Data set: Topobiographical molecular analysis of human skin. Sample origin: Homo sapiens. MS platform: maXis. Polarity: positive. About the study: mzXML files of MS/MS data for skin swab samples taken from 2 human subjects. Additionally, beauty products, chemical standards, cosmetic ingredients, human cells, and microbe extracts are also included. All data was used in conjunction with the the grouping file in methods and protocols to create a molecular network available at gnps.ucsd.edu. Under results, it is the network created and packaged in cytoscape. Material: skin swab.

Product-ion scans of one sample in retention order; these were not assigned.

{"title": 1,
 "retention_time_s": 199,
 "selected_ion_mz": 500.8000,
 "data": [[102.064,7],[124.086,7],[133.086,22],[143.104,7],[155.072,9],[167.075,9],[174.081,10],[219.126,7],[241.137,9],[251.117,7],[265.100,8],[265.158,10],[274.141,14],[283.149,8],[285.169,11],[296.152,13],[302.156,8],[315.087,10],[337.109,10],[341.147,8],[478.783,10],[481.262,10],[488.242,9],[492.285,33],[492.783,22],[493.292,8],[493.788,10],[500.802,100]]}

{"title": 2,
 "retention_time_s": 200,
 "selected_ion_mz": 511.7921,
 "data": [[99.045,11],[131.067,10],[137.064,10],[177.110,12],[246.148,8],[268.054,9],[285.160,8],[304.126,11],[305.134,9],[311.096,8],[336.124,8],[394.202,8],[435.222,11],[437.242,20],[481.272,11],[492.286,18],[492.792,10],[500.745,10],[500.801,68],[501.302,32],[501.806,12],[503.208,9],[503.275,38],[503.783,27],[504.281,16],[509.312,53],[509.813,25],[511.792,100]]}

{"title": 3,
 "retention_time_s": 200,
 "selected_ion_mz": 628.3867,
 "data": [[102.066,6],[133.086,21],[135.106,6],[137.062,6],[177.112,10],[205.067,6],[261.132,13],[305.156,9],[349.181,25],[350.175,7],[393.214,10],[394.241,6],[437.233,24],[438.915,7],[439.240,7],[481.259,11],[482.269,10],[507.272,6],[611.350,6],[612.866,6],[618.343,7],[619.870,40],[620.372,21],[620.864,19],[622.349,38],[622.849,22],[623.344,7],[628.383,100]]}

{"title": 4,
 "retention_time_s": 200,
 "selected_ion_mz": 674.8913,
 "data": [[133.084,30],[218.099,8],[223.131,9],[239.156,12],[261.133,10],[287.147,11],[332.180,11],[337.109,17],[349.182,11],[365.136,28],[371.233,10],[393.213,14],[437.239,11],[438.232,10],[525.288,10],[527.730,9],[570.305,9],[633.333,11],[655.372,9],[663.896,21],[664.381,12],[666.372,15],[666.874,12],[667.368,16],[672.406,29],[672.916,34],[673.319,10],[674.885,100]]}

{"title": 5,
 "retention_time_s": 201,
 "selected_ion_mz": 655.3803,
 "data": [[111.044,11],[133.086,27],[177.112,10],[183.111,7],[199.132,8],[239.147,12],[261.133,17],[305.153,12],[337.094,8],[371.226,9],[393.200,19],[394.210,8],[437.237,16],[459.176,8],[481.260,14],[482.278,8],[622.319,7],[644.359,19],[644.732,8],[644.861,35],[645.364,14],[645.847,8],[651.906,15],[652.344,37],[652.873,100],[653.373,97],[653.631,8],[653.876,38]]}

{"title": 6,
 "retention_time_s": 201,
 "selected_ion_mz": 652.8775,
 "data": [[113.060,6],[133.086,19],[137.059,6],[177.117,6],[261.130,8],[305.157,9],[327.198,8],[331.165,6],[337.100,10],[349.178,12],[393.211,10],[437.237,7],[526.287,6],[609.307,8],[610.295,6],[628.793,7],[633.366,13],[641.881,30],[642.388,14],[642.893,7],[643.387,6],[644.361,23],[644.860,18],[645.363,9],[650.395,67],[650.895,43],[651.302,6],[652.870,100]]}

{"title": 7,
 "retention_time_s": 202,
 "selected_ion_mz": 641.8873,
 "data": [[95.052,4],[133.088,12],[134.092,4],[135.103,5],[151.030,5],[167.082,6],[168.081,4],[199.103,5],[208.035,5],[217.105,14],[221.137,6],[237.151,6],[283.176,8],[287.147,7],[437.233,7],[441.280,5],[548.277,4],[569.313,5],[597.864,5],[600.312,7],[617.250,4],[619.854,6],[633.365,26],[633.873,11],[634.376,7],[638.302,5],[640.385,5],[641.880,100]]}

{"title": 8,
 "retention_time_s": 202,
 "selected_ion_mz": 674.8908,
 "data": [[89.059,13],[127.077,16],[133.085,39],[151.079,20],[159.083,14],[163.077,16],[184.105,14],[207.111,16],[261.131,17],[349.191,18],[405.197,14],[437.234,18],[481.250,16],[496.783,15],[577.157,14],[590.213,16],[635.762,14],[641.560,16],[663.899,25],[664.395,25],[664.892,14],[666.367,23],[666.879,15],[672.327,16],[672.409,56],[672.858,21],[672.917,46],[674.882,100]]}

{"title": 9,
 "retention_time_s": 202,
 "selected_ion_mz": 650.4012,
 "data": [[109.028,8],[111.043,10],[131.072,10],[133.084,24],[175.097,10],[177.112,12],[195.124,9],[217.104,11],[221.138,9],[261.133,15],[287.150,10],[337.106,17],[338.105,9],[349.183,9],[393.206,15],[394.211,12],[437.240,12],[463.247,9],[481.261,26],[507.259,10],[525.290,14],[569.323,12],[641.885,18],[642.382,23],[642.882,21],[644.360,35],[644.860,19],[650.396,100]]}

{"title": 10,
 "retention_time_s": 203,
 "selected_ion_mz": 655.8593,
 "data": [[89.059,5],[133.085,14],[205.041,3],[243.121,4],[261.130,4],[283.171,5],[305.155,6],[309.184,4],[349.183,4],[393.217,5],[394.204,6],[437.231,9],[438.236,4],[481.268,12],[525.279,8],[526.290,3],[560.340,4],[569.306,7],[644.359,14],[644.860,12],[645.362,10],[646.378,4],[652.351,16],[652.409,5],[652.874,58],[653.376,47],[653.875,25],[655.860,100]]}

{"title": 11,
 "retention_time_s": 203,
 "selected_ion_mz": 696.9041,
 "data": [[111.043,5],[133.085,10],[197.122,5],[217.109,6],[261.132,7],[283.176,5],[305.160,10],[349.181,7],[351.209,9],[372.721,5],[393.212,12],[437.233,11],[438.237,6],[439.765,5],[442.730,5],[481.261,9],[525.293,11],[591.363,6],[677.394,7],[685.911,18],[686.413,15],[688.386,8],[688.886,13],[694.425,28],[694.843,6],[694.919,34],[695.338,9],[696.898,100]]}

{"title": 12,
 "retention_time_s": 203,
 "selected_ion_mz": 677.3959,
 "data": [[111.047,6],[133.086,23],[137.060,6],[177.112,9],[221.135,7],[239.149,9],[261.129,6],[337.101,8],[351.213,9],[365.136,10],[375.213,6],[393.210,7],[394.218,8],[411.225,6],[416.260,6],[437.235,12],[624.364,7],[644.873,7],[652.349,8],[666.371,34],[666.877,12],[667.373,7],[673.399,7],[673.906,13],[674.356,16],[674.885,100],[675.385,84],[675.887,45]]}

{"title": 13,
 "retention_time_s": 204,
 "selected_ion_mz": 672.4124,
 "data": [[89.057,5],[111.048,5],[133.086,18],[177.113,10],[217.105,5],[239.145,5],[261.130,8],[287.149,4],[305.155,15],[315.181,5],[331.176,9],[349.183,11],[350.185,5],[393.207,8],[433.199,6],[437.233,11],[481.262,12],[525.282,5],[609.323,5],[663.896,29],[664.399,19],[664.898,11],[665.418,5],[666.376,23],[666.880,13],[667.868,5],[670.533,4],[672.409,100]]}

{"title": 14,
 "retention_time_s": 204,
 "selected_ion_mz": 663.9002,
 "data": [[100.051,5],[133.087,20],[177.110,5],[178.111,5],[219.123,6],[239.144,6],[305.158,6],[321.124,5],[323.146,5],[327.202,5],[349.181,8],[350.184,4],[375.207,6],[393.212,4],[399.103,6],[437.232,6],[456.796,4],[482.281,5],[547.279,5],[550.288,4],[614.335,5],[653.336,4],[655.381,12],[655.879,9],[656.902,8],[661.371,4],[661.949,5],[663.894,100]]}

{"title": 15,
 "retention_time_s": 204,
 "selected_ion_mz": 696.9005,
 "data": [[125.061,10],[133.088,20],[287.142,20],[305.157,10],[323.146,11],[327.206,9],[331.176,10],[393.208,12],[419.229,10],[435.224,10],[437.240,12],[481.261,31],[525.280,11],[569.323,10],[591.310,12],[633.864,9],[661.612,13],[661.770,10],[677.904,11],[682.974,11],[685.916,14],[688.393,17],[688.883,13],[689.383,11],[693.830,14],[694.420,62],[694.924,61],[696.899,100]]}

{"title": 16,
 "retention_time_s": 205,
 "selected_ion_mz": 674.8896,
 "data": [[123.080,3],[133.085,12],[177.112,4],[199.094,4],[239.152,3],[261.134,4],[287.145,7],[305.153,4],[327.197,4],[328.209,4],[331.172,4],[365.139,4],[371.230,4],[393.210,5],[437.236,6],[481.258,11],[525.291,8],[655.890,4],[663.893,18],[664.397,7],[664.897,9],[665.403,4],[666.372,17],[666.877,13],[667.373,9],[672.406,46],[672.909,48],[674.885,100]]}

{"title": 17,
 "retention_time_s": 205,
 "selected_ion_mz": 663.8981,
 "data": [[111.043,10],[133.087,11],[137.059,9],[155.068,10],[161.058,7],[177.109,10],[217.101,6],[222.152,6],[243.119,9],[261.122,7],[323.144,10],[327.145,7],[337.107,6],[349.184,9],[371.228,11],[393.206,16],[427.285,7],[437.240,13],[463.257,6],[481.263,7],[525.286,8],[560.656,7],[619.862,6],[655.377,7],[655.876,8],[656.900,7],[662.392,7],[663.894,100]]}

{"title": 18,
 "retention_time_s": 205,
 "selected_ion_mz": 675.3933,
 "data": [[111.042,10],[133.086,21],[137.058,8],[177.110,19],[239.146,8],[305.155,9],[328.185,9],[331.176,12],[337.102,8],[365.136,17],[393.210,10],[437.234,20],[481.265,24],[525.288,11],[573.301,8],[602.853,10],[644.076,8],[663.888,36],[664.396,31],[666.369,33],[666.876,21],[667.874,9],[668.389,9],[672.407,47],[672.910,64],[673.235,8],[673.416,28],[675.389,100]]}

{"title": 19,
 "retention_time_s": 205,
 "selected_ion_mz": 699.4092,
 "data": [[109.065,3],[131.042,4],[133.084,14],[143.073,4],[177.112,7],[179.107,3],[217.109,3],[287.143,4],[305.156,7],[349.180,6],[393.210,4],[437.234,5],[481.258,4],[482.278,3],[525.289,3],[525.494,3],[561.292,3],[570.323,3],[613.349,4],[674.358,3],[688.384,9],[688.891,16],[689.879,5],[695.438,4],[696.372,21],[696.901,100],[697.398,62],[697.900,31]]}

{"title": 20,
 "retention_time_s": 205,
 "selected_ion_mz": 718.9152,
 "data": [[111.043,9],[129.100,9],[133.085,17],[181.049,9],[191.112,8],[221.143,18],[239.146,10],[287.145,8],[305.162,8],[327.193,10],[349.185,18],[393.213,15],[445.211,8],[481.259,14],[521.253,8],[570.308,8],[677.888,9],[699.436,9],[705.290,8],[707.931,22],[708.415,9],[708.935,10],[710.416,12],[710.908,20],[716.433,55],[716.938,54],[717.390,11],[718.911,100]]}

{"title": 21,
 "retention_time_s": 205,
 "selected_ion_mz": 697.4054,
 "data": [[133.086,24],[144.077,5],[177.112,14],[199.098,6],[261.126,6],[305.153,10],[349.182,9],[351.191,4],[371.162,4],[393.208,4],[415.202,5],[419.221,4],[437.236,9],[481.263,5],[506.290,4],[523.254,4],[525.286,5],[677.402,5],[685.907,18],[686.409,25],[686.904,5],[688.383,18],[688.890,16],[689.385,8],[694.422,44],[694.928,48],[695.424,15],[697.400,100]]}

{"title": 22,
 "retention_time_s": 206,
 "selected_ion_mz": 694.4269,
 "data": [[99.044,3],[133.085,12],[177.112,5],[195.120,4],[219.118,4],[243.126,4],[261.130,6],[263.138,3],[265.165,3],[283.175,5],[305.157,4],[327.210,3],[349.181,4],[393.213,10],[419.227,5],[437.232,7],[438.243,4],[481.261,11],[482.278,4],[525.287,6],[569.314,4],[685.912,22],[686.415,14],[686.913,4],[688.385,11],[688.891,12],[689.397,6],[694.423,100]]}

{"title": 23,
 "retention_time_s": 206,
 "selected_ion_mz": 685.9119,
 "data": [[105.072,4],[131.073,5],[133.086,13],[137.059,6],[151.075,6],[157.100,5],[177.111,4],[178.123,4],[199.053,4],[201.127,4],[217.101,4],[283.170,6],[305.159,5],[328.156,4],[331.176,5],[349.189,8],[471.271,4],[481.258,7],[488.083,4],[513.238,4],[565.317,4],[653.330,4],[663.326,4],[677.392,11],[677.899,4],[682.881,5],[683.362,4],[685.908,100]]}

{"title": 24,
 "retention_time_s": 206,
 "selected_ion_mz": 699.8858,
 "data": [[133.086,5],[217.102,3],[221.134,4],[261.128,3],[283.183,3],[305.158,7],[331.176,3],[349.183,5],[360.177,3],[393.208,6],[394.206,3],[437.240,5],[438.229,3],[481.260,10],[482.261,5],[525.290,3],[534.346,3],[569.321,3],[688.384,21],[688.886,11],[689.395,5],[692.976,3],[695.925,3],[696.368,22],[696.895,94],[697.398,72],[697.902,39],[699.880,100]]}

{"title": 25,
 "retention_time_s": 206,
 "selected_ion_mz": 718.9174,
 "data": [[99.044,7],[111.045,12],[133.086,26],[177.109,11],[181.048,17],[305.160,13],[332.155,8],[349.187,9],[373.074,8],[393.210,16],[419.220,10],[437.220,10],[481.267,10],[525.287,15],[569.321,11],[593.316,10],[657.361,9],[665.627,8],[668.380,8],[673.250,12],[708.421,17],[708.922,7],[711.396,7],[712.959,8],[716.440,50],[716.889,8],[716.937,28],[718.908,100]]}

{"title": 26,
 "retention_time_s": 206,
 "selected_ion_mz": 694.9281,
 "data": [[111.042,6],[131.071,7],[133.086,26],[144.076,8],[155.067,7],[177.112,29],[207.099,6],[261.129,11],[283.173,6],[305.157,15],[327.209,6],[349.192,7],[393.211,13],[437.232,7],[438.237,7],[481.258,12],[525.293,11],[549.286,6],[569.310,6],[677.890,9],[685.911,32],[686.409,24],[686.913,17],[687.405,8],[688.387,14],[688.888,12],[689.383,10],[694.925,100]]}

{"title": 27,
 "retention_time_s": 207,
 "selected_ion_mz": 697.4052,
 "data": [[89.059,7],[91.044,7],[99.043,7],[111.045,6],[119.046,8],[133.086,34],[134.093,6],[175.094,7],[177.111,12],[181.048,6],[221.135,7],[261.130,7],[327.198,6],[393.210,9],[437.235,13],[481.264,15],[482.258,6],[507.283,7],[569.318,11],[685.911,13],[686.407,27],[686.921,14],[688.389,15],[688.881,11],[694.419,68],[694.924,64],[695.424,30],[697.401,100]]}

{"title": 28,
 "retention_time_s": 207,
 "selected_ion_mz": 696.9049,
 "data": [[113.061,6],[125.060,6],[133.085,29],[155.073,5],[177.113,21],[195.122,5],[243.123,5],[261.128,5],[283.174,6],[305.160,6],[351.205,6],[355.110,5],[375.203,7],[393.210,6],[481.256,7],[525.291,14],[526.297,7],[549.283,5],[551.298,6],[613.329,6],[685.910,18],[686.404,6],[688.384,11],[688.880,10],[694.417,43],[694.921,37],[695.234,9],[696.897,100]]}

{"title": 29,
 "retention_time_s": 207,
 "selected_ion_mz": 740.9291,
 "data": [[119.053,12],[133.083,21],[135.071,10],[137.059,12],[177.114,12],[215.141,12],[240.146,14],[283.172,11],[349.174,11],[375.208,11],[388.730,10],[419.227,10],[437.240,11],[479.299,12],[481.262,16],[525.288,13],[569.316,12],[613.335,10],[699.885,12],[701.885,10],[729.930,24],[730.425,21],[732.421,10],[738.362,16],[738.444,52],[738.670,10],[738.944,63],[740.925,100]]}

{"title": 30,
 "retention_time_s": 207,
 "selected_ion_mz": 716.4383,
 "data": [[129.103,4],[133.085,24],[134.085,5],[171.064,4],[177.111,5],[199.094,5],[217.102,4],[243.122,4],[261.131,10],[283.180,4],[287.146,5],[349.182,6],[350.187,4],[394.208,4],[437.232,5],[481.257,12],[525.287,7],[549.301,4],[569.313,5],[642.326,5],[699.910,4],[707.927,13],[708.423,13],[708.922,11],[710.399,14],[710.901,8],[711.424,4],[716.434,100]]}
